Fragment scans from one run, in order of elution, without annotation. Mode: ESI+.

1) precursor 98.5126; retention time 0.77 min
97.0093 (7), 96.0101 (41), 90.0052 (7), 88.0029 (10), 87.0037 (100), 86.9823 (3), 86.9544 (3), 82.9585 (3), 79.9446 (3), 79.0159 (3), 78.9982 (3), 78.0000 (4), 76.9986 (3), 76.8957 (3)

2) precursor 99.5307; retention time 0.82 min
97.0271 (73), 87.0052 (100), 83.0110 (75)

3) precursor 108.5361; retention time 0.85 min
106.0326 (71), 100.0064 (31), 98.5127 (100), 98.4579 (56), 96.0058 (63), 89.5050 (67)

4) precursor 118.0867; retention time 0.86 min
118.0846 (100), 99.1356 (24)

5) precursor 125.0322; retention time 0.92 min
125.0330 (62), 107.0091 (30), 106.9886 (23), 88.9304 (42), 84.9584 (100)

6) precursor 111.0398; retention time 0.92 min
101.1308 (41), 101.0848 (30), 99.0980 (19), 88.0217 (100), 81.9386 (74)

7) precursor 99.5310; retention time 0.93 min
88.0245 (100)

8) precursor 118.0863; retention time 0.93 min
118.0863 (100), 77.0248 (12)

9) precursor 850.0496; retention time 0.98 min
850.0505 (28), 807.9998 (100), 791.6753 (31), 790.9595 (24), 732.5344 (28), 717.4514 (30), 714.0159 (28), 675.9836 (22), 655.9824 (24), 557.2486 (28), 537.7787 (27), 452.9751 (29), 317.0912 (30), 227.9258 (27)

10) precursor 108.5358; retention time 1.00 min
99.3059 (11), 98.5121 (100), 95.2903 (36), 95.0130 (38), 87.0044 (52)

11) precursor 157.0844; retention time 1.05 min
157.0855 (100), 139.0370 (25), 133.9787 (49), 127.0124 (12), 125.0075 (44), 117.0750 (59), 106.9906 (35), 97.9968 (36)

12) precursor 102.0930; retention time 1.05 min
102.0918 (50), 97.0271 (19), 88.0210 (100), 84.9614 (23), 79.0165 (62)

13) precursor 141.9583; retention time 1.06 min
141.9587 (33), 131.9752 (56), 116.0020 (41), 115.0704 (36), 114.9553 (45), 111.0356 (48), 83.0200 (47), 82.0251 (100), 79.0158 (50)

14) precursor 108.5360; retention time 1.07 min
103.3861 (4), 98.5117 (100)

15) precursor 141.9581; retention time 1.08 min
126.0531 (68), 116.0106 (47), 113.9600 (53), 83.0200 (49), 82.9421 (40), 82.0258 (100)

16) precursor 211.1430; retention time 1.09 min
211.1436 (78), 196.8835 (16), 195.1718 (32), 195.1295 (100), 195.0969 (38), 193.1056 (45), 186.9539 (38), 184.9939 (34), 166.0621 (29), 163.0075 (26), 151.0967 (19), 149.0632 (29), 125.9839 (38)

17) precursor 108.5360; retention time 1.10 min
105.2847 (4), 98.5130 (100), 97.5173 (30), 96.5773 (6), 87.0026 (35)

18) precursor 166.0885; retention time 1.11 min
151.0919 (53), 151.0064 (56), 150.0869 (65), 144.9612 (60), 144.0009 (48), 142.9649 (38), 131.0715 (57), 131.0475 (63), 124.0880 (43), 121.0903 (44), 120.0793 (100), 94.9104 (45)

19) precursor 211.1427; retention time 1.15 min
211.1455 (100), 201.0982 (47), 195.1245 (46), 188.8423 (37), 183.9788 (38), 169.9762 (38), 169.9529 (36), 167.0653 (34), 162.0141 (47), 155.0836 (40), 154.0777 (42), 152.0659 (46), 113.9643 (38), 79.0565 (50)

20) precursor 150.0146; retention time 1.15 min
150.0132 (100), 132.9499 (35), 132.0078 (34), 128.0190 (40), 124.0835 (43), 114.0619 (26), 89.0598 (36)

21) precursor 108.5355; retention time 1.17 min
106.0284 (90), 98.8844 (21), 89.9362 (68), 87.0041 (100)

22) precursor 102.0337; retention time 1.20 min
97.0262 (48), 88.0231 (100), 79.0171 (25)

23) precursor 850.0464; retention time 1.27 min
850.0439 (36), 847.0604 (32), 809.0108 (38), 807.9980 (100), 742.2231 (31), 687.8340 (40), 687.6724 (37), 563.9532 (34), 553.7811 (36), 497.6841 (40), 267.8380 (40), 249.0629 (36), 245.9418 (48), 235.9816 (46)

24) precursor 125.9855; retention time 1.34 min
108.0433 (100), 97.0076 (75), 84.9566 (69)

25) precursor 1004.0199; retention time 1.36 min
946.0061 (9), 944.9945 (50), 943.9866 (100), 922.0234 (12), 881.6341 (13), 820.6342 (11), 697.0986 (11), 547.8985 (12), 516.8414 (14), 319.0022 (10), 251.1222 (12), 140.0680 (9), 138.9082 (10), 80.9484 (14)

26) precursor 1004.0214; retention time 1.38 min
945.9974 (10), 944.9896 (15), 944.0840 (8), 943.9910 (100), 941.0054 (7), 934.7047 (11), 869.7807 (7), 753.2200 (10), 656.8635 (8), 617.9183 (7), 447.8914 (8), 358.9885 (10), 171.0483 (15), 86.0964 (10)

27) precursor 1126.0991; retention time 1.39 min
1067.2009 (38), 932.1357 (33), 923.0060 (32), 922.0643 (31), 922.0098 (62), 657.9747 (31), 652.7433 (32), 249.0600 (38), 206.1045 (29), 205.1021 (62), 189.0719 (31), 188.0692 (100), 153.0211 (37), 146.0570 (35)

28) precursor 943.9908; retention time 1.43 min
943.9880 (100), 784.6937 (9), 759.6111 (7), 690.8876 (9), 682.4023 (9), 646.3799 (12), 636.6877 (7), 610.8575 (8), 587.1074 (12), 491.0238 (9), 399.8232 (12), 289.0571 (9), 281.1327 (9), 262.9419 (8)

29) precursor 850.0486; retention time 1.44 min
818.9947 (29), 810.0123 (29), 809.0085 (54), 808.0100 (100), 723.3524 (42), 635.0286 (29), 633.7368 (36), 631.7667 (32), 563.9590 (40), 451.9602 (39), 425.8431 (29), 411.9375 (29), 255.1229 (29), 227.9209 (29)

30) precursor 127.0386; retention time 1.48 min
127.0409 (100), 86.9544 (53), 84.9586 (97), 80.0512 (58)

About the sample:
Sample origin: Homo sapiens
Instrument: maXis
Treatment: common beauty products applied
Material: skin swab, Armpit
Clinical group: healthy
Time: week 6
Method: C18 positive ESI, maXis Q-TOF
Study: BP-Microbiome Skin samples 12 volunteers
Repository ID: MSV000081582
